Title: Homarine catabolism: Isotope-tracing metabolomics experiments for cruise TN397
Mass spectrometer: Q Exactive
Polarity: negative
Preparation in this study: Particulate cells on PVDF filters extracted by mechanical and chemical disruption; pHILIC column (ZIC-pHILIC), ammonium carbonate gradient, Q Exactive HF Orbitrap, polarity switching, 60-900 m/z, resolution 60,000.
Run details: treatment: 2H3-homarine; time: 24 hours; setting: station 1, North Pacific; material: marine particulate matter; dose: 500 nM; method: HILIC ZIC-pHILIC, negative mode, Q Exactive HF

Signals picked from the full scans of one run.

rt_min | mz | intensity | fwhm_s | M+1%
0.10 | 111.0552 | 5.7e5 | 5 | -
0.10 | 119.0240 | 5.6e5 | 3 | -
0.10 | 140.0456 | 5.2e5 | 4 | -
0.10 | 94.0286 | 5.0e5 | 4 | -
0.10 | 110.0236 | 4.9e5 | 6 | -
0.10 | 150.0663 | 4.8e5 | 8 | -
0.10 | 149.0459 | 4.7e5 | 3 | -
0.10 | 138.0299 | 4.6e5 | 5 | -
0.10 | 84.0191 | 4.1e5 | 5 | -
0.13 | 85.9984 | 4.0e6 | 11 | -
0.13 | 98.9657 | 4.4e5 | 12 | -
0.14 | 96.9686 | 1.2e6 | 12 | -
0.14 | 209.9486 | 1.1e6 | 5 | -
0.14 | 61.0006 | 5.1e5 | 19 | -
0.16 | 61.9871 | 2.5e7 | 10 | -
0.19 | 107.0432 | 6.8e5 | 10 | -
0.19 | 61.0165 | 6.5e5 | 10 | -
0.22 | 249.9766 | 5.6e5 | 83 | -
0.25 | 109.0396 | 1.9e6 | 10 | -
0.25 | 91.0290 | 1.6e6 | 14 | -
0.27 | 82.0399 | 1.6e6 | 14 | -
0.45 | 92.0242 | 1.2e6 | 8 | -
0.45 | 61.0173 | 4.0e5 | 5 | -
0.53 | 61.0167 | 8.9e5 | 5 | -
0.65 | 61.0006 | 5.7e5 | 21 | -
0.68 | 92.0242 | 1.1e6 | 17 | -
0.68 | 120.0556 | 9.5e5 | 52 | 8
0.68 | 105.0447 | 7.4e5 | 50 | -
0.68 | 136.0506 | 5.6e5 | 24 | -
0.80 | 61.9871 | 4.1e6 | 24 | -
0.89 | 80.9640 | 9.0e5 | 5 | -
0.98 | 92.0242 | 1.1e6 | 32 | -
0.98 | 120.0556 | 8.7e5 | 16 | -
1.06 | 61.0166 | 6.9e5 | 5 | -
1.06 | 122.0349 | 4.9e5 | 27 | -
1.08 | 80.9640 | 9.3e5 | 23 | -
1.17 | 76.9868 | 4.6e5 | 5 | -
1.23 | 120.0556 | 6.1e5 | 5 | -
1.34 | 237.0354 | 4.6e5 | 6 | -
1.41 | 223.0196 | 1.8e6 | 6 | 5
1.43 | 209.0945 | 7.7e5 | 7 | -
1.45 | 61.0165 | 1.1e6 | 7 | -
1.46 | 106.0399 | 2.3e7 | 10 | 5
1.46 | 107.0352 | 3.5e6 | 10 | -
1.46 | 91.0290 | 2.7e6 | 15 | -
1.46 | 157.1226 | 2.0e6 | 6 | 8
1.46 | 92.0242 | 1.8e6 | 8 | -
1.46 | 132.0557 | 1.7e6 | 10 | -
1.46 | 81.0446 | 1.4e6 | 9 | -
1.46 | 120.0556 | 1.2e6 | 10 | -
1.46 | 145.0510 | 1.2e6 | 11 | 8
1.46 | 121.0509 | 1.1e6 | 9 | -
1.46 | 68.0129 | 1.1e6 | 8 | -
1.46 | 105.0447 | 1.0e6 | 10 | -
1.46 | 131.0353 | 9.3e5 | 9 | -
1.46 | 66.0085 | 8.8e5 | 4 | -
1.46 | 61.0174 | 8.1e5 | 4 | -
1.46 | 136.0506 | 7.8e5 | 11 | 7
1.46 | 124.0506 | 7.7e5 | 9 | -
1.46 | 118.0400 | 7.7e5 | 9 | -
1.46 | 130.0400 | 7.5e5 | 10 | -
1.46 | 122.0349 | 7.0e5 | 8 | -
1.46 | 123.0553 | 6.5e5 | 15 | 9
1.46 | 111.0553 | 6.1e5 | 10 | -
1.46 | 147.0667 | 5.8e5 | 11 | -
1.46 | 171.0669 | 5.3e5 | 9 | -
1.46 | 138.0663 | 4.8e5 | 8 | -
1.46 | 96.0556 | 4.8e5 | 10 | -
1.46 | 157.0512 | 4.6e5 | 10 | -
1.46 | 108.0556 | 4.5e5 | 8 | -
1.51 | 80.9640 | 1.2e6 | 19 | -
1.52 | 319.1399 | 5.7e5 | 8 | 24
1.54 | 212.0746 | 6.7e7 | 17 | 11
1.54 | 82.0399 | 1.8e6 | 12 | -
1.54 | 143.1068 | 7.3e5 | 8 | -
1.60 | 61.9871 | 4.2e6 | 56 | -
1.62 | 82.0399 | 1.3e6 | 6 | -
1.62 | 61.0006 | 6.6e5 | 30 | -
1.63 | 157.0511 | 4.7e5 | 5 | -
1.65 | 197.0814 | 6.4e5 | 9 | 11
1.71 | 76.9868 | 5.8e5 | 9 | -
1.72 | 207.0117 | 7.1e5 | 6 | 13
1.74 | 61.0173 | 8.0e5 | 10 | -
1.75 | 61.0165 | 7.8e5 | 7 | -
1.75 | 227.0922 | 7.7e5 | 9 | 17
1.83 | 159.0838 | 1.5e6 | 8 | 10
1.86 | 149.0599 | 5.4e5 | 5 | -
1.88 | 115.0753 | 1.0e6 | 6 | 6
1.97 | 82.0399 | 1.9e6 | 35 | -
1.97 | 80.9640 | 8.5e5 | 11 | -
2.04 | 135.0441 | 6.1e5 | 6 | -
2.09 | 61.0167 | 5.7e5 | 4 | -
2.12 | 61.9871 | 3.9e6 | 89 | -
2.14 | 80.9640 | 9.2e5 | 16 | -
2.20 | 171.0669 | 4.8e5 | 17 | -
2.21 | 133.0509 | 8.5e5 | 43 | -
2.21 | 101.0597 | 6.1e5 | 8 | -
2.23 | 91.0209 | 3.6e6 | 5 | -
2.26 | 109.0095 | 1.4e6 | 5 | -
2.27 | 208.1100 | 9.5e5 | 5 | 25
2.27 | 81.0446 | 7.1e5 | 22 | -
2.27 | 209.0452 | 5.3e5 | 5 | -
2.29 | 121.0284 | 3.2e6 | 4 | -
2.29 | 265.1295 | 7.0e5 | 4 | -
2.29 | 245.0667 | 6.0e5 | 4 | -
2.30 | 80.9640 | 8.1e5 | 3 | -
2.30 | 178.0264 | 4.3e5 | 4 | -
2.33 | 87.0440 | 7.6e5 | 11 | -
2.35 | 85.0283 | 4.8e5 | 13 | -
2.59 | 61.0166 | 9.6e5 | 5 | -
2.59 | 120.0555 | 7.7e5 | 4 | -
2.61 | 80.9640 | 9.7e5 | 20 | -
2.61 | 66.0085 | 6.1e5 | 10 | -
2.61 | 122.0349 | 5.6e5 | 16 | -
2.67 | 120.0556 | 8.0e5 | 17 | -
2.70 | 114.9352 | 5.6e5 | 7 | -
2.74 | 80.9640 | 8.9e5 | 13 | -
2.86 | 80.9640 | 9.1e5 | 13 | -
2.96 | 61.0173 | 5.3e5 | 10 | -
3.06 | 83.0239 | 5.5e6 | 4 | 3
3.06 | 82.0399 | 2.3e6 | 26 | -
3.06 | 68.0129 | 1.3e6 | 8 | -
3.06 | 66.0085 | 1.1e6 | 4 | -
3.06 | 111.0553 | 7.9e5 | 14 | -
3.06 | 122.0349 | 7.2e5 | 9 | -
3.06 | 110.0349 | 7.0e5 | 16 | -
3.06 | 97.0396 | 7.0e5 | 4 | -
3.06 | 82.0286 | 6.6e5 | 163 | -
3.12 | 61.0175 | 6.0e5 | 9 | -
3.14 | 61.0166 | 9.1e5 | 9 | -
3.23 | 132.0557 | 1.5e6 | 4 | 9
3.23 | 120.0556 | 1.0e6 | 30 | -
3.23 | 107.0433 | 9.9e5 | 30 | -
3.23 | 105.0447 | 8.3e5 | 37 | -
3.23 | 130.0400 | 8.0e5 | 23 | 6
3.23 | 133.0509 | 7.2e5 | 30 | -
3.23 | 163.0617 | 6.5e5 | 30 | -
3.23 | 131.0353 | 6.4e5 | 19 | -
3.23 | 118.0400 | 5.7e5 | 30 | -
3.23 | 134.0350 | 5.4e5 | 30 | -
3.23 | 157.0512 | 4.8e5 | 22 | -
3.23 | 171.0669 | 4.5e5 | 30 | -
3.23 | 90.0086 | 4.4e5 | 22 | -
3.31 | 248.9732 | 2.8e7 | 447 | 2
3.41 | 76.9868 | 4.8e5 | 16 | -
3.47 | 61.0174 | 4.7e5 | 8 | -
3.52 | 61.9871 | 3.7e6 | 10 | -
3.60 | 255.2330 | 7.1e5 | 411 | -
3.71 | 61.0166 | 9.4e5 | 8 | -
3.72 | 61.9871 | 3.9e6 | 6 | -
3.72 | 80.9640 | 1.1e6 | 42 | -
3.72 | 186.0778 | 4.3e5 | 16 | -
3.75 | 105.0447 | 6.9e5 | 23 | -
3.80 | 61.0011 | 5.0e5 | 8 | -
3.82 | 80.9640 | 1.0e6 | 12 | -
3.82 | 61.0174 | 5.6e5 | 5 | -
3.89 | 61.9871 | 4.3e6 | 26 | -
4.03 | 82.0399 | 1.8e6 | 61 | -
4.03 | 111.0553 | 6.1e5 | 48 | 8
4.03 | 122.0348 | 4.7e5 | 16 | -
4.27 | 71.0126 | 1.3e6 | 10 | 4
4.32 | 61.0166 | 7.3e5 | 14 | -
4.35 | 80.9640 | 1.3e6 | 37 | -
4.36 | 71.0126 | 1.3e6 | 5 | -
4.41 | 126.9040 | 2.1e6 | 11 | -
4.50 | 82.0399 | 1.7e6 | 18 | -
4.53 | 61.9871 | 3.2e7 | 16 | -
4.62 | 283.2644 | 5.7e5 | 394 | -
4.67 | 61.0166 | 8.9e5 | 6 | -
4.68 | 111.0552 | 4.6e5 | 12 | -
4.73 | 122.0349 | 4.8e5 | 40 | -
4.84 | 71.0126 | 1.5e6 | 35 | 5
4.85 | 107.0352 | 4.8e6 | 11 | -
4.85 | 82.0399 | 2.4e6 | 21 | 3
4.85 | 121.0508 | 1.4e6 | 3 | -
4.85 | 66.0085 | 1.4e6 | 4 | -
4.85 | 81.0446 | 1.1e6 | 38 | -
4.85 | 136.0506 | 9.9e5 | 18 | 5
4.85 | 124.0505 | 9.5e5 | 5 | -
4.85 | 122.0349 | 9.5e5 | 10 | -
4.85 | 131.0353 | 8.5e5 | 27 | 7
4.85 | 111.0553 | 8.1e5 | 17 | -
4.85 | 97.0396 | 6.0e5 | 18 | -
4.85 | 135.0666 | 5.2e5 | 5 | -
4.85 | 108.0556 | 5.0e5 | 5 | -
4.85 | 90.0086 | 4.9e5 | 19 | -
4.85 | 108.0192 | 4.7e5 | 11 | -
4.85 | 175.0618 | 4.3e5 | 15 | -
4.90 | 76.9868 | 7.8e5 | 6 | -
4.90 | 93.0082 | 4.1e5 | 26 | -
4.96 | 106.0399 | 1.9e7 | 36 | 6
4.96 | 61.9871 | 4.1e6 | 16 | -
4.96 | 92.0242 | 1.5e6 | 46 | -
4.96 | 120.0556 | 1.1e6 | 18 | 10
4.96 | 105.0447 | 8.4e5 | 47 | -
4.96 | 121.0509 | 8.3e5 | 13 | -
4.96 | 163.0617 | 7.4e5 | 17 | -
4.96 | 110.0348 | 6.4e5 | 15 | -
4.96 | 95.0239 | 6.4e5 | 23 | -
4.96 | 157.0511 | 5.2e5 | 27 | -
